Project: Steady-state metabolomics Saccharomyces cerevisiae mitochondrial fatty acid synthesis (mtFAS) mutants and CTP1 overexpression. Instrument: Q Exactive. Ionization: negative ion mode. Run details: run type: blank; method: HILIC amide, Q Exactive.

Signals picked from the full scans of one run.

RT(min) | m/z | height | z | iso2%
17.14 | 236.953 | 2.2e6 | - | -
17.14 | 195.906 | 1.8e6 | - | -
17.14 | 90.010 | 1.4e6 | 1 | -
17.14 | 272.883 | 1.3e6 | - | -
17.14 | 196.901 | 1.1e6 | - | -
17.14 | 135.895 | 8.3e5 | 1 | -
17.14 | 192.911 | 6.3e5 | - | -
17.16 | 83.025 | 9.2e5 | 1 | -
17.20 | 75.009 | 1.4e6 | - | -
17.25 | 95.917 | 1.2e6 | - | -
17.26 | 109.041 | 8.2e5 | - | -
17.29 | 196.902 | 1.0e6 | - | -
17.30 | 136.892 | 2.1e6 | - | -
17.30 | 109.041 | 8.8e5 | 1 | -
17.31 | 236.953 | 2.1e6 | - | -
17.31 | 272.883 | 1.4e6 | - | -
17.35 | 114.020 | 9.0e5 | 1 | -
17.38 | 75.009 | 1.6e6 | - | -
17.43 | 236.953 | 2.5e6 | - | -
17.43 | 196.902 | 1.2e6 | - | -
17.45 | 85.004 | 8.0e5 | - | -
17.50 | 95.917 | 1.1e6 | - | -
17.57 | 135.895 | 1.0e6 | 1 | -
17.58 | 75.009 | 1.5e6 | - | -
17.58 | 85.004 | 6.7e5 | - | -
17.60 | 136.892 | 2.9e6 | - | -
17.61 | 195.906 | 2.4e6 | 1 | 2
17.61 | 272.883 | 2.1e6 | - | -
17.61 | 274.879 | 6.4e5 | - | -
17.61 | 337.796 | 6.0e5 | - | -
17.61 | 196.902 | 1.2e6 | - | -
17.67 | 75.009 | 1.5e6 | - | -
17.76 | 272.883 | 2.6e6 | - | -
17.76 | 75.009 | 2.1e6 | - | -
17.76 | 117.929 | 1.7e6 | 1 | -
17.76 | 340.796 | 1.0e6 | - | -
17.76 | 132.901 | 6.5e5 | - | -
17.76 | 338.795 | 6.5e5 | - | -
17.76 | 337.796 | 6.5e5 | - | -
17.77 | 236.953 | 3.2e6 | - | -
17.77 | 195.906 | 2.7e6 | 1 | 8
17.77 | 90.010 | 1.7e6 | - | -
17.77 | 135.895 | 1.4e6 | 1 | 31
17.77 | 192.911 | 9.6e5 | - | -
17.77 | 274.879 | 8.5e5 | - | -
17.77 | 114.934 | 8.1e5 | - | -
17.78 | 95.917 | 9.6e5 | - | -
17.80 | 75.009 | 1.6e6 | - | -
17.83 | 75.009 | 2.1e6 | - | -
17.85 | 117.929 | 1.7e6 | - | -
17.85 | 158.893 | 7.4e5 | - | -
17.85 | 134.899 | 6.1e5 | - | -
17.87 | 136.892 | 3.2e6 | - | -
17.87 | 90.010 | 1.2e6 | - | -
17.87 | 196.902 | 1.2e6 | - | -
17.87 | 274.879 | 6.8e5 | - | -
17.90 | 98.025 | 8.9e5 | - | -
17.90 | 75.009 | 1.6e6 | - | -
17.97 | 236.953 | 2.7e6 | - | -
17.97 | 195.906 | 2.5e6 | 1 | 8
17.97 | 272.883 | 2.2e6 | - | -
17.97 | 135.895 | 1.2e6 | 1 | 34
17.97 | 196.902 | 1.2e6 | - | -
17.97 | 192.911 | 8.4e5 | - | -
17.97 | 274.879 | 7.0e5 | - | -
17.97 | 132.901 | 6.2e5 | - | -
17.98 | 75.009 | 1.7e6 | - | -
18.03 | 114.020 | 8.3e5 | - | -
18.04 | 90.010 | 1.2e6 | - | -
18.04 | 195.906 | 2.7e6 | - | -
18.04 | 236.953 | 2.6e6 | - | -
18.04 | 272.883 | 2.6e6 | - | -
18.04 | 196.902 | 1.3e6 | - | -
18.04 | 135.895 | 1.0e6 | 1 | 30
18.04 | 192.911 | 9.3e5 | - | -
18.04 | 274.879 | 8.0e5 | - | -
18.16 | 136.892 | 3.0e6 | - | -
18.16 | 135.895 | 1.1e6 | - | -
18.24 | 236.953 | 2.5e6 | - | -
18.24 | 272.883 | 2.5e6 | - | -
18.24 | 196.902 | 1.1e6 | - | -
18.24 | 274.879 | 7.1e5 | - | -
18.27 | 75.009 | 1.7e6 | - | -
18.30 | 274.879 | 8.3e5 | - | -
18.30 | 194.912 | 6.0e5 | 1 | -
18.32 | 75.009 | 1.3e6 | - | -
18.36 | 75.009 | 1.7e6 | 1 | -
18.40 | 134.899 | 8.3e5 | - | -
18.45 | 90.010 | 1.8e6 | 1 | -
18.45 | 196.902 | 1.7e6 | - | -
18.45 | 135.895 | 1.6e6 | 1 | -
18.45 | 192.911 | 1.3e6 | - | -
18.45 | 274.879 | 1.1e6 | - | -
18.45 | 340.796 | 8.7e5 | - | -
18.45 | 132.901 | 7.5e5 | - | -
18.45 | 273.883 | 6.7e5 | 1 | 37
18.45 | 294.831 | 6.2e5 | 1 | -
18.45 | 218.942 | 6.0e5 | - | -
18.45 | 272.883 | 3.3e6 | - | -
18.45 | 117.929 | 1.7e6 | - | -
18.45 | 314.930 | 6.4e5 | - | -
18.54 | 98.025 | 6.4e5 | - | -
18.55 | 75.009 | 1.6e6 | - | -
18.63 | 75.009 | 1.7e6 | - | -
18.73 | 75.009 | 1.3e6 | - | -
18.78 | 75.009 | 1.1e6 | - | -
18.82 | 117.929 | 1.6e6 | - | -
18.82 | 135.895 | 1.2e6 | - | -
18.82 | 90.010 | 1.2e6 | - | -
18.82 | 134.899 | 5.9e5 | - | -
18.85 | 75.009 | 1.1e6 | - | -
18.93 | 134.899 | 6.0e5 | - | -
18.97 | 75.009 | 1.1e6 | - | -
19.09 | 90.010 | 1.2e6 | - | -
19.12 | 90.010 | 1.2e6 | - | -
19.19 | 134.899 | 6.4e5 | - | -
19.27 | 90.010 | 1.3e6 | - | -
19.38 | 75.009 | 1.2e6 | - | -
19.45 | 95.917 | 6.3e5 | - | -
